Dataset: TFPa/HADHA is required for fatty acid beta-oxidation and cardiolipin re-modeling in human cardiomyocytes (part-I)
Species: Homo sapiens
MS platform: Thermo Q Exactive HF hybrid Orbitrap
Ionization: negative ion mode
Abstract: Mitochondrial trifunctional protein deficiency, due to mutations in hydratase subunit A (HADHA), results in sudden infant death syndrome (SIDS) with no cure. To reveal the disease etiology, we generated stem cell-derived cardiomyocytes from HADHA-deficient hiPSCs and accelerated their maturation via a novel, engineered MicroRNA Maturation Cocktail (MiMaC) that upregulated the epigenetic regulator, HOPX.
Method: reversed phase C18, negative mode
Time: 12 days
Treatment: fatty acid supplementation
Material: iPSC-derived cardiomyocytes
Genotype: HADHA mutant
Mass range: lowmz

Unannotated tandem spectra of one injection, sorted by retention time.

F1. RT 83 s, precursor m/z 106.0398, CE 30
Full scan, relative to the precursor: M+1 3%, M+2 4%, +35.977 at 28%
m/z 82.7600 (23), m/z 106.0399 (999)

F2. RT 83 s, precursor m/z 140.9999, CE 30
m/z 111.8572 (990), m/z 135.8322 (999)

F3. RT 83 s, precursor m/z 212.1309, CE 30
m/z 92.0493 (272), m/z 134.0271 (56), m/z 136.0427 (199), m/z 141.0005 (260), m/z 146.0966 (403)
m/z 148.1122 (999), m/z 156.0112 (193), m/z 212.1334 (61)

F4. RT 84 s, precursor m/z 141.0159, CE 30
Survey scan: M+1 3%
m/z 70.9003 (211), m/z 72.1580 (206), m/z 79.2944 (222), m/z 91.2346 (230), m/z 97.2257 (221)
m/z 141.0196 (999)

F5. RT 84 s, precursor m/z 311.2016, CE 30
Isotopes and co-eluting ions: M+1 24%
m/z 149.0962 (514), m/z 217.8954 (7), m/z 311.2022 (999)

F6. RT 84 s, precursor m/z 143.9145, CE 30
m/z 99.9246 (999), m/z 143.9149 (72)

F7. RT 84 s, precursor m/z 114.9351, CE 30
m/z 92.0176 (23), m/z 97.9295 (35), m/z 114.9349 (999)

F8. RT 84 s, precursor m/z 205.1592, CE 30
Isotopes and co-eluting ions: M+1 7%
m/z 116.9630 (7), m/z 162.8925 (9), m/z 200.9230 (8), m/z 205.1593 (999)

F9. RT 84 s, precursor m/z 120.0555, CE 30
m/z 72.7441 (49), m/z 84.2301 (54), m/z 96.3019 (47), m/z 120.0555 (999)

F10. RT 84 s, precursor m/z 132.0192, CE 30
m/z 77.0133 (999), m/z 86.8812 (474), m/z 91.0289 (690), m/z 108.1027 (391)

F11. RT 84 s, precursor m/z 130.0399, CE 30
m/z 89.0136 (155), m/z 130.0397 (999)

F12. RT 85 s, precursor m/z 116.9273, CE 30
m/z 90.0085 (7), m/z 99.9245 (223), m/z 116.9272 (999)

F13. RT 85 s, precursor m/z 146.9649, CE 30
m/z 72.8322 (999), m/z 127.3587 (899)

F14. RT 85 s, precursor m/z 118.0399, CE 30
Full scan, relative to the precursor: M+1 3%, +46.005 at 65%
m/z 91.0290 (599), m/z 100.9247 (218), m/z 118.0398 (999)

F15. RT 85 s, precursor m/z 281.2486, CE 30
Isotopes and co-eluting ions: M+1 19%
m/z 281.1760 (7), m/z 281.2485 (999), m/z 281.3230 (7), m/z 281.3414 (6)

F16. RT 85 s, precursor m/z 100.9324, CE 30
m/z 71.7727 (13), m/z 100.9323 (999)

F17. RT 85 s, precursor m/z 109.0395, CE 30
m/z 82.0285 (267), m/z 109.0398 (999)

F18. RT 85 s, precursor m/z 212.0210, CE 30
m/z 92.0494 (289), m/z 134.0272 (72), m/z 136.0426 (202), m/z 141.0004 (277), m/z 146.0965 (406)
m/z 148.1121 (999), m/z 156.0114 (210)

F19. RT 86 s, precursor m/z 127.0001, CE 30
m/z 120.9485 (999)

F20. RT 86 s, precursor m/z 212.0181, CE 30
m/z 92.0493 (281), m/z 134.0269 (57), m/z 136.0426 (260), m/z 141.0004 (305), m/z 146.0965 (466)
m/z 148.1122 (999), m/z 156.0116 (223)

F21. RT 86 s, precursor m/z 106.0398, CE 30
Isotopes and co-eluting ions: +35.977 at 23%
m/z 71.0121 (28), m/z 106.0398 (999)

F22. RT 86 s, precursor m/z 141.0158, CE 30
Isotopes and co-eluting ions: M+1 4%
m/z 96.7603 (175), m/z 114.0084 (264), m/z 141.0197 (999)

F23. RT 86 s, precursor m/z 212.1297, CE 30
m/z 92.0493 (252), m/z 136.0426 (208), m/z 141.0005 (265), m/z 146.0965 (397), m/z 148.1122 (999)
m/z 156.0114 (178)

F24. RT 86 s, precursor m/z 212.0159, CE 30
m/z 92.0493 (252), m/z 134.0269 (54), m/z 136.0426 (219), m/z 141.0006 (281), m/z 146.0965 (406)
m/z 148.1122 (999), m/z 156.0116 (152)

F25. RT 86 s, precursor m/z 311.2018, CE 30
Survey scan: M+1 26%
m/z 149.0672 (7), m/z 149.0962 (512), m/z 311.2019 (999)

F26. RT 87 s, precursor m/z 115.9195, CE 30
m/z 81.1076 (95), m/z 89.0131 (534), m/z 90.9445 (113), m/z 99.9246 (178), m/z 115.9195 (999)

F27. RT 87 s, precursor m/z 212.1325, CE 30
m/z 92.0494 (257), m/z 134.0270 (56), m/z 136.0426 (227), m/z 141.0006 (292), m/z 146.0966 (425)
m/z 148.1122 (999), m/z 156.0115 (214), m/z 212.1360 (75)

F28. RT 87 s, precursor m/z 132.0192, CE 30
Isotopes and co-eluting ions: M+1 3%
m/z 77.0132 (999), m/z 91.0281 (660), m/z 106.1423 (749), m/z 128.8381 (731), m/z 132.0194 (849)

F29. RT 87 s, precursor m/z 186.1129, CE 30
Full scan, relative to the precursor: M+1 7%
m/z 97.0646 (57), m/z 115.9194 (57), m/z 125.0960 (716), m/z 142.1227 (31), m/z 156.9568 (14)
m/z 184.0441 (14), m/z 186.1129 (999)

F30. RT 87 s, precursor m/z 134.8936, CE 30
m/z 118.4963 (13), m/z 131.0510 (13), m/z 134.8936 (999)
